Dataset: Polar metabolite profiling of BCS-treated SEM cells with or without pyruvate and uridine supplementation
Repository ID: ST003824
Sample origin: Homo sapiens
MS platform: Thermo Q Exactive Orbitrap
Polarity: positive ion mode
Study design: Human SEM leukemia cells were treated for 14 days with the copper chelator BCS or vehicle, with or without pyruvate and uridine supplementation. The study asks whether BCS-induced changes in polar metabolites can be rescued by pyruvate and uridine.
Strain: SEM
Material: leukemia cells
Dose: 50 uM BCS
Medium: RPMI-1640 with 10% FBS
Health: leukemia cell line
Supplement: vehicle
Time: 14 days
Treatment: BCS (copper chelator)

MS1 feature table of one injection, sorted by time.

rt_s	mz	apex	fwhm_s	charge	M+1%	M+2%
615	169.122	4.1e4	26	-	-	-
615	791.145	4.1e4	6	-	-	-
616	138.055	4.8e5	12	1	7	-
616	186.062	4.1e5	12	-	-	-
616	260.052	2.6e5	9	-	-	-
616	360.112	1.2e5	18	-	-	-
616	208.044	1.1e5	18	-	-	-
616	168.065	1.0e5	12	-	-	-
616	625.109	8.9e4	14	-	-	-
616	187.180	8.5e4	349	-	-	-
616	126.055	8.3e4	18	-	-	-
616	229.198	7.2e4	377	-	-	-
616	912.157	5.5e4	6	-	-	-
616	471.998	5.0e4	18	-	-	-
616	646.039	4.9e4	6	-	-	-
618	630.065	4.1e5	12	1	17	-
618	324.057	1.9e5	11	-	-	-
618	255.064	1.6e5	9	-	-	-
618	380.097	4.6e4	9	-	-	-
618	129.018	4.1e4	20	-	-	-
619	340.026	3.9e5	20	1	12	-
619	615.148	2.5e5	11	-	-	-
619	350.070	2.3e5	35	-	-	-
619	365.066	1.9e5	20	-	-	-
619	255.008	1.2e5	20	-	-	-
619	390.062	1.1e5	49	-	-	-
619	652.048	1.1e5	12	-	-	-
619	322.015	6.8e4	18	-	-	-
619	174.997	5.8e4	15	-	-	-
619	380.165	5.0e4	139	-	-	-
619	329.060	4.1e4	11	-	-	-
621	322.075	1.3e5	9	-	-	-
621	284.196	1.1e5	41	-	-	-
621	368.080	9.8e4	37	-	-	-
621	260.075	9.7e4	9	-	-	-
621	296.096	8.4e4	23	-	-	-
621	259.092	6.2e4	29	-	-	-
621	256.175	5.8e4	471	-	-	-
621	237.107	4.8e4	11	-	-	-
621	722.503	4.3e4	12	-	-	-
622	321.091	4.5e5	8	1	12	-
622	278.086	4.0e5	9	-	-	-
622	277.102	3.3e5	8	-	-	-
622	88.112	2.6e5	90	-	-	-
622	757.079	2.4e5	11	1	22	-
622	216.086	1.4e5	8	-	-	-
622	295.112	1.2e5	32	-	-	-
622	164.103	8.1e4	11	-	-	-
622	332.060	7.0e4	55	-	-	-
622	289.054	5.7e4	14	-	-	-
622	185.091	4.6e4	15	-	-	-
622	304.065	4.4e4	15	-	-	-
624	231.010	3.8e5	11	-	-	-
624	235.092	1.1e5	17	-	-	-
624	248.123	8.7e4	15	-	-	-
624	246.984	6.1e4	9	-	-	-
625	597.997	6.3e4	18	-	-	-
625	187.071	5.8e4	14	-	-	-
625	401.058	5.8e4	9	-	-	-
625	262.150	4.3e4	8	-	-	-
627	209.003	1.2e5	11	-	-	-
627	347.165	7.2e4	12	-	-	-
627	277.138	5.6e4	9	-	-	-
627	213.048	4.7e4	9	-	-	-
627	414.074	4.7e4	11	-	-	-
628	252.992	5.6e4	12	-	-	-
630	371.034	8.3e4	11	-	-	-
630	569.052	7.2e4	14	-	-	-
630	394.009	6.5e4	8	-	-	-
630	204.134	5.4e4	9	-	-	-
630	347.227	4.4e4	11	-	-	-
631	146.165	3.3e5	15	-	-	-
631	349.052	3.2e5	11	1	9	-
631	137.045	1.6e5	12	-	-	-
631	232.140	1.5e5	14	-	-	-
631	220.003	1.4e5	15	-	-	-
631	241.985	8.8e4	12	-	-	-
631	185.990	7.1e4	12	-	-	-
631	205.034	6.4e4	12	-	-	-
631	490.072	5.5e4	6	-	-	-
631	250.050	5.1e4	31	-	-	-
633	164.008	3.4e5	14	-	-	-
633	277.102	2.4e5	8	-	-	-
633	283.044	1.9e5	12	-	-	-
633	305.026	9.9e4	9	-	-	-
633	129.138	8.1e4	17	-	-	-
633	343.010	6.0e4	9	-	-	-
634	89.107	1.1e5	26	-	-	-
636	221.076	2.8e5	15	-	-	-
638	262.102	1.4e5	33	1	23	-
638	249.184	5.1e4	456	-	-	-
639	270.147	1.7e5	20	-	-	-
639	214.032	1.2e5	17	-	-	-
639	92.070	4.8e4	20	-	-	-
639	353.112	4.4e4	11	-	-	-
641	335.072	6.0e5	11	1	10	-
641	321.091	5.2e5	6	-	-	-
641	278.086	5.0e5	6	-	-	-
641	277.102	3.3e5	8	-	-	-
641	184.081	2.2e5	12	-	-	-
641	184.066	2.1e5	14	-	-	-
641	184.064	2.0e5	17	-	-	-
641	170.057	1.9e5	14	-	-	-
641	319.075	1.7e5	6	-	-	-
641	314.073	1.7e5	11	-	-	-
641	303.081	1.5e5	9	-	-	-
641	232.081	1.4e5	6	-	-	-
641	357.054	1.4e5	11	-	-	-
641	257.076	1.3e5	8	-	-	-
641	322.075	1.2e5	8	-	-	-
641	245.112	9.9e4	11	-	-	-
641	172.116	9.3e4	109	-	-	-
641	213.087	8.7e4	23	-	-	-
641	319.159	8.3e4	9	-	-	-
641	339.101	7.4e4	12	-	-	-
641	244.066	7.4e4	14	-	-	-
641	289.053	6.9e4	12	-	-	-
641	285.093	6.9e4	20	-	-	-
641	237.169	6.5e4	469	-	-	-
641	184.007	6.3e4	14	-	-	-
641	110.071	6.1e4	53	-	-	-
641	129.066	5.7e4	56	-	-	-
641	276.070	5.1e4	27	-	-	-
641	134.044	5.1e4	9	-	-	-
641	263.087	5.1e4	14	-	-	-
641	507.062	4.6e4	14	-	-	-
641	342.101	4.6e4	26	-	-	-
641	207.159	4.6e4	462	-	-	-
641	203.066	4.3e4	14	-	-	-
641	184.086	4.2e4	9	-	-	-
641	214.071	4.1e4	12	-	-	-
642	232.042	4.0e5	14	-	-	-
642	248.087	3.4e5	11	-	-	-
642	156.042	2.5e5	11	-	-	-
642	475.093	1.9e5	11	1	32	-
642	281.029	1.8e5	11	-	-	-
642	133.060	1.6e5	12	-	-	-
642	243.026	1.5e5	11	-	-	-
642	184.080	1.2e5	14	-	-	-
642	478.080	1.0e5	12	-	-	-
642	185.070	9.6e4	14	-	-	-
642	233.026	9.4e4	12	-	-	-
642	365.008	9.0e4	14	-	-	-
642	106.050	9.0e4	12	-	-	-
642	206.065	8.6e4	61	-	-	-
642	387.068	6.9e4	9	-	-	-
642	305.108	5.9e4	8	-	-	-
642	128.034	5.6e4	18	-	-	-
642	219.133	4.9e4	9	-	-	-
642	364.097	4.8e4	12	-	-	-
642	260.052	4.2e4	9	-	-	-
644	223.074	5.6e5	11	-	-	-
644	337.029	3.0e5	11	1	14	-
644	224.076	2.6e5	14	-	-	-
644	338.075	2.5e5	9	-	-	-
644	234.076	2.3e5	27	-	-	-
644	386.094	2.2e5	9	-	-	-
644	174.039	2.1e5	14	-	-	-
644	383.113	1.8e5	8	-	-	-
644	290.145	1.7e5	11	-	-	-
644	230.026	1.6e5	14	-	-	-
644	283.018	1.5e5	11	-	-	-
644	198.097	1.3e5	9	-	-	-
644	391.099	1.1e5	9	-	-	-
644	386.144	8.9e4	8	-	-	-
644	338.340	8.7e4	29	-	-	-
644	319.018	8.5e4	11	-	-	-
644	414.058	8.3e4	12	-	-	-
644	398.991	8.1e4	14	-	-	-
644	219.026	6.6e4	8	-	-	-
644	280.065	6.1e4	9	-	-	-
644	231.060	5.8e4	11	-	-	-
644	354.037	4.9e4	14	-	-	-
644	336.022	4.5e4	21	-	-	-
644	246.000	4.4e4	12	-	-	-
645	184.048	5.3e5	9	-	-	-
645	301.015	7.3e4	14	-	-	-
645	261.120	6.7e4	17	-	-	-
645	329.060	5.8e4	9	-	-	-
645	309.014	4.6e4	9	-	-	-
645	414.882	4.1e4	9	-	-	-
645	305.058	4.1e4	9	-	-	-
647	299.036	2.4e5	9	-	-	-
647	369.051	1.1e5	11	-	-	-
647	347.070	1.1e5	15	-	-	-
647	294.081	6.5e4	21	-	-	-
647	386.990	6.1e4	14	-	-	-
647	315.010	6.0e4	11	-	-	-
648	277.054	1.3e5	12	-	-	-
648	142.948	1.1e5	18	-	-	-
648	347.057	5.4e4	27	-	-	-
648	142.086	4.5e4	241	-	-	-
648	380.856	4.4e4	17	-	-	-
650	262.139	6.2e4	14	-	-	-
651	322.111	1.5e5	11	-	-	-
651	309.039	6.1e4	59	-	-	-
653	389.128	1.2e5	12	-	-	-
653	171.005	6.1e4	14	-	-	-
653	130.122	4.4e4	118	-	-	-
654	447.065	6.3e5	11	1	12	-
654	324.057	2.9e5	12	-	-	-
654	346.039	1.2e5	9	-	-	-
654	469.047	6.9e4	9	-	-	-
654	112.050	5.8e4	20	-	-	-
657	252.992	3.4e5	11	-	-	-
657	181.008	1.9e5	11	-	-	-
657	164.128	9.7e4	32	-	-	-
657	482.995	8.0e4	11	-	-	-
657	268.966	6.7e4	11	-	-	-
657	261.071	6.4e4	11	-	-	-
657	414.949	6.3e4	9	-	-	-
657	392.967	5.9e4	11	-	-	-
657	276.154	5.0e4	8	-	-	-
659	367.095	2.1e5	35	-	-	-
659	313.028	2.0e5	12	-	-	-
659	389.078	1.6e5	9	-	-	-
659	340.085	1.5e5	14	-	-	-
659	447.016	9.1e4	8	-	-	-
659	225.071	5.3e4	11	-	-	-
659	468.998	5.1e4	6	-	-	-
659	360.138	4.4e4	17	-	-	-
659	346.122	4.1e4	12	-	-	-
660	273.036	6.0e5	15	1	7	-
660	365.080	3.6e5	15	1	13	-
660	246.984	2.1e5	12	-	-	-
660	313.065	1.5e5	12	-	-	-
660	442.061	1.5e5	9	-	-	-
660	349.085	1.3e5	12	-	-	-
660	160.075	1.1e5	55	-	-	-
660	205.081	1.1e5	11	-	-	-
660	331.075	1.0e5	14	-	-	-
660	334.075	7.5e4	11	-	-	-
660	190.034	7.4e4	9	-	-	-
660	254.086	5.2e4	11	-	-	-
660	489.083	5.1e4	15	-	-	-
660	462.991	5.1e4	6	-	-	-
660	291.046	4.7e4	11	-	-	-
660	454.996	4.7e4	8	-	-	-
660	296.096	4.4e4	15	-	-	-
662	260.196	1.3e5	15	-	-	-
662	725.920	6.0e4	12	-	-	-
662	208.045	4.9e4	14	-	-	-
663	759.966	1.1e5	12	1	36	-
663	589.041	8.4e4	17	-	-	-
663	212.086	4.4e4	9	-	-	-
665	545.957	7.0e4	26	-	-	-
666	584.085	5.7e5	12	1	18	6
666	627.943	3.4e5	14	1	26	17
666	753.962	1.2e5	11	-	-	-
666	184.066	5.1e4	9	-	-	-
666	507.969	5.0e4	11	-	-	-
666	165.050	5.0e4	52	-	-	-
666	212.105	4.1e4	24	-	-	-
668	589.006	3.2e5	14	1	31	17
668	348.068	2.9e5	21	-	-	-
668	546.998	1.7e5	12	1	23	19
668	139.018	1.3e5	24	-	-	-
668	551.952	1.2e5	17	1	34	-
668	746.093	1.2e5	12	1	24	-
668	586.973	7.9e4	12	-	-	-
668	525.028	7.4e4	12	-	-	-
668	180.044	6.4e4	14	-	-	-
668	567.058	6.4e4	11	-	-	-
668	200.164	5.3e4	245	-	-	-
668	205.154	4.5e4	11	-	-	-
668	152.070	4.2e4	447	-	-	-
670	422.034	5.9e5	12	1	11	-
670	567.965	1.4e5	23	-	-	-
670	97.991	1.0e5	21	-	-	-
670	194.084	9.7e4	55	-	-	-
670	508.031	9.0e4	12	-	-	-
670	97.028	8.9e4	14	-	-	-
670	911.998	8.2e4	14	-	-	-
670	97.027	5.5e4	14	-	-	-
670	589.949	5.4e4	29	-	-	-
671	382.076	1.1e5	18	-	-	-
671	281.098	5.0e4	35	-	-	-
673	176.037	4.3e4	8	-	-	-
674	222.108	2.4e5	18	-	-	-
674	391.042	2.2e5	12	1	16	-
674	134.039	6.2e4	8	-	-	-
674	426.989	5.6e4	14	-	-	-
674	195.976	4.7e4	9	-	-	-
676	74.023	2.3e5	12	-	-	-
676	131.045	2.2e5	11	-	-	-
676	803.985	1.0e5	11	1	28	-
676	178.048	1.0e5	11	-	-	-
676	152.056	9.6e4	12	-	-	-
676	721.986	8.6e4	9	-	-	-
676	134.050	7.1e4	11	-	-	-
676	177.112	4.9e4	14	-	-	-
676	200.066	4.5e4	11	-	-	-
677	353.092	6.0e5	11	1	10	-
677	364.063	4.6e5	11	1	13	-
677	303.046	4.6e5	18	1	9	-
677	116.034	3.9e5	11	-	-	-
677	175.180	1.1e5	30	-	-	-
677	727.990	9.3e4	15	1	31	-
677	882.050	7.7e4	8	1	48	-
677	538.082	6.7e4	11	-	-	-
677	321.056	5.9e4	11	-	-	-
677	386.045	5.1e4	8	-	-	-
677	395.996	5.0e4	8	-	-	-
677	473.038	4.6e4	6	-	-	-
677	363.170	4.3e4	454	-	-	-
677	142.122	4.3e4	447	-	-	-
677	164.143	4.3e4	128	-	-	-
679	375.073	5.7e5	9	1	11	-
679	215.006	5.5e5	12	1	7	9
679	156.026	2.8e5	12	-	-	-
679	375.061	8.9e4	11	-	-	-
679	343.038	8.7e4	12	-	-	-
679	177.058	8.0e4	12	-	-	-
679	255.027	5.4e4	11	-	-	-
679	397.042	5.0e4	8	-	-	-
679	182.005	4.3e4	8	-	-	-
679	240.058	4.3e4	8	-	-	-
679	200.029	4.2e4	11	-	-	-
679	247.093	4.1e4	26	-	-	-
679	157.060	4.1e4	11	-	-	-
680	221.014	1.6e5	12	-	-	-
680	397.055	7.6e4	9	-	-	-
680	199.024	7.1e4	6	-	-	-
680	199.042	4.8e4	9	-	-	-
680	450.016	4.3e4	43	-	-	-
682	429.036	7.9e4	23	-	-	-
682	261.036	4.8e4	11	-	-	-
683	362.117	5.5e5	11	1	16	-
683	375.112	1.0e5	12	-	-	-
683	319.111	4.6e4	14	-	-	-
685	744.077	8.8e4	11	-	-	-
686	470.078	2.8e5	12	1	17	-
686	175.144	1.4e5	17	-	-	-
686	287.086	7.9e4	11	-	-	-
686	158.044	4.4e4	8	-	-	-
688	343.052	4.9e5	11	1	13	8
688	631.165	2.2e5	9	1	27	-
688	330.028	5.7e4	26	-	-	-
689	363.149	1.2e5	9	-	-	-
689	408.159	5.0e4	9	-	-	-
689	482.995	4.3e4	17	-	-	-
689	167.154	4.2e4	451	-	-	-
691	231.010	1.8e5	15	-	-	-
691	246.984	8.2e4	15	-	-	-
691	263.087	5.1e4	12	-	-	-
692	252.992	1.9e5	20	-	-	-
692	426.005	6.7e4	11	-	-	-
692	262.139	4.9e4	12	-	-	-
694	181.008	2.3e5	21	-	-	-
694	404.023	2.2e5	14	-	-	-
694	290.145	1.7e5	12	-	-	-
694	618.067	1.5e5	41	-	-	-
694	988.307	5.1e4	29	-	-	-
694	181.090	5.0e4	41	-	-	-
695	618.318	7.5e4	37	-	-	-
695	142.948	5.1e4	34	-	-	-
699	484.274	1.2e5	15	1	24	-
699	706.362	1.2e5	29	-	-	-
699	243.964	7.3e4	15	-	-	-
699	129.138	4.3e4	38	-	-	-
700	188.175	4.3e5	40	1	10	-
700	146.165	1.4e5	35	-	-	-
700	648.130	7.7e4	14	-	-	-
702	203.150	5.0e5	17	1	9	-
702	645.126	2.9e5	11	1	25	16
702	157.170	1.7e5	116	-	-	-
703	162.076	6.4e5	61	-	-	-
703	340.078	1.3e5	9	-	-	-
703	706.505	9.5e4	20	-	-	-
703	344.107	9.1e4	12	-	-	-
703	617.691	4.8e4	32	-	-	-
703	667.110	4.8e4	11	-	-	-
703	184.108	4.2e4	73	-	-	-
705	211.018	1.2e5	14	-	-	-
705	364.097	6.4e4	12	-	-	-
705	740.005	5.4e4	14	-	-	-
706	174.997	1.8e5	14	-	-	-
706	238.037	1.4e5	11	-	-	-
706	347.070	1.1e5	11	-	-	-
706	255.008	8.9e4	14	-	-	-
706	233.026	4.3e4	11	-	-	-
706	487.026	4.0e4	9	-	-	-
708	193.008	7.2e4	15	-	-	-
708	705.789	5.6e4	25	-	-	-
709	617.942	1.9e5	48	-	-	-
711	123.040	2.4e5	157	1	10	15
711	617.816	1.3e5	28	-	-	-
711	195.025	1.2e5	12	-	-	-
711	366.064	5.2e4	17	-	-	-
711	134.966	4.8e4	14	-	-	-
712	236.051	4.1e4	11	-	-	-
714	613.153	4.1e5	14	1	26	10
714	590.087	1.5e5	11	1	26	-
714	164.103	1.4e5	15	-	-	-
714	286.031	5.1e4	6	-	-	-
714	635.137	5.0e4	12	-	-	-
714	205.154	4.7e4	12	-	-	-
715	248.076	5.3e5	11	1	9	-
715	270.058	1.4e5	9	-	-	-
715	277.102	1.2e5	11	-	-	-
